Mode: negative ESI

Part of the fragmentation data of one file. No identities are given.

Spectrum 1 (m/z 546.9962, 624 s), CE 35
Mass | 351.9417 | 352.8231 | 352.9449 | 370.0238 | 503.0502
I | 100 | 11 | 7 | 7 | 8

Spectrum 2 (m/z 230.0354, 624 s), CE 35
Mass | 150.0481
I | 100

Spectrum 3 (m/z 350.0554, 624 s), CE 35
Mass | 230.0124 | 231.0159
I | 100 | 7

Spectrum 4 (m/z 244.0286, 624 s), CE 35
Mass | 80.9648 | 96.9597 | 164.0713 | 165.0747 | 201.0415 | 216.0524
I | 7 | 6 | 100 | 8 | 12 | 9

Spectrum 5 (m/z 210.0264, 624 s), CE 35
Mass | 86.0608 | 95.9342 | 96.9420 | 130.0870 | 146.0642 | 165.0554 | 180.9635
I | 100 | 14 | 12 | 11 | 19 | 7 | 5

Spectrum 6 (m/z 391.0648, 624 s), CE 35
Mass | 113.0234 | 149.0599 | 175.0242 | 175.0389 | 176.0473 | 190.0628 | 191.0708 | 192.0740 | 193.0501 | 213.0525 | 215.0320 | 235.0606 | 243.0633 | 257.0424 | 261.0372 | 275.0531 | 287.0532 | 288.0564 | 303.0480 | 322.8868 | 346.9058 | 347.0747
I | 5 | 6 | 20 | 5 | 14 | 5 | 60 | 5 | 33 | 13 | 39 | 15 | 11 | 6 | 6 | 21 | 100 | 8 | 9 | 8 | 12 | 11

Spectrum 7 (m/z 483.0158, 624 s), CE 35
Mass | 230.0301
I | 100

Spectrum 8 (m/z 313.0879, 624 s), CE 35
Mass | 95.0243 | 113.0365 | 137.0388 | 164.9347 | 175.0428 | 179.0757 | 213.1460 | 250.0285 | 251.0138 | 295.0067
I | 4 | 56 | 37 | 32 | 100 | 6 | 21 | 19 | 6 | 4

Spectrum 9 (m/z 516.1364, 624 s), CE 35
Mass | 157.0136 | 205.0498 | 251.0556 | 252.0591 | 262.0928 | 295.0454 | 296.0491 | 318.0827 | 378.1036 | 449.0228
I | 22 | 4 | 100 | 9 | 15 | 52 | 4 | 7 | 28 | 18

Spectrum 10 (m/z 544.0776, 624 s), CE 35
Mass | 230.0123 | 498.9794
I | 50 | 100

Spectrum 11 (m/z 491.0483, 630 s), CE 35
Mass | 294.9740 | 315.0157 | 369.0823 | 371.0984 | 372.1017 | 392.7782 | 393.0801 | 394.0832 | 422.9204
I | 7 | 12 | 4 | 100 | 14 | 6 | 74 | 10 | 7

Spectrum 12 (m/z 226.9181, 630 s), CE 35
Mass | 79.9559 | 80.9637 | 96.9582 | 135.8989 | 146.0214 | 147.0417 | 148.0369 | 165.1243 | 180.9183 | 183.0981 | 209.0765 | 209.1126
I | 5 | 6 | 6 | 7 | 8 | 5 | 45 | 5 | 100 | 4 | 4 | 6

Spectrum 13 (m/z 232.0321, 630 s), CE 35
Mass | 150.1800 | 150.9991
I | 92 | 100

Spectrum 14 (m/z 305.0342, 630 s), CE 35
Mass | 96.9582 | 101.0224 | 123.0426 | 124.0047 | 163.0725 | 174.9518 | 207.0607 | 207.0734 | 216.0222 | 223.0553 | 223.0691 | 224.0505 | 224.0723 | 226.0741 | 226.0883 | 241.1015 | 247.8320 | 247.8485 | 258.0090 | 258.0263 | 286.1293 | 287.0147
I | 39 | 100 | 59 | 14 | 50 | 33 | 71 | 37 | 10 | 72 | 38 | 26 | 11 | 74 | 38 | 10 | 24 | 13 | 18 | 10 | 11 | 8

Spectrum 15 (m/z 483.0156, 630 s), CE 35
Mass | 230.0371
I | 100

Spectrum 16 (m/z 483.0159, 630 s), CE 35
Mass | 230.0006
I | 100

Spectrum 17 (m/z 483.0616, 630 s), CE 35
Mass | 230.0656
I | 100

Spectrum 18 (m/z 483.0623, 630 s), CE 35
Mass | 230.0435
I | 100

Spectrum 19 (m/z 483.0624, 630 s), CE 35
Mass | 230.0185
I | 100

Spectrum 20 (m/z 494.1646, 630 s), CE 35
Mass | 150.0661 | 230.0306 | 231.0342 | 252.0146
I | 7 | 100 | 6 | 7

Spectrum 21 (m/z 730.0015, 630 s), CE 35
Mass | 498.9076 | 649.9669
I | 100 | 23

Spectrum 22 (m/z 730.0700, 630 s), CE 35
Mass | 498.9665 | 499.8870 | 499.8995 | 650.0090
I | 100 | 4 | 4 | 23

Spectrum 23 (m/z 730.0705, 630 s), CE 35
Mass | 498.9113 | 499.9061 | 649.9768
I | 100 | 4 | 23

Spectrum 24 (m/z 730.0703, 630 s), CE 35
Mass | 498.9401 | 499.9033 | 649.9799
I | 100 | 4 | 22

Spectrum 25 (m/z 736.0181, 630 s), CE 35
Mass | 229.9980 | 482.9324
I | 6 | 100

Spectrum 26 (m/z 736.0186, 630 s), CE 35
Mass | 230.0051 | 482.9900
I | 6 | 100

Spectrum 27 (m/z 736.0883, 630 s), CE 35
Mass | 482.9588 | 483.9210
I | 100 | 14

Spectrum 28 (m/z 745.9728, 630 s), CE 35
Mass | 586.0141 | 665.9616 | 666.9207
I | 6 | 100 | 23

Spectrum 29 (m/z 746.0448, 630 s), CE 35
Mass | 665.9577 | 666.9137
I | 100 | 27

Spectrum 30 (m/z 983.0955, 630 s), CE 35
Mass | 729.9982 | 730.9524
I | 100 | 21
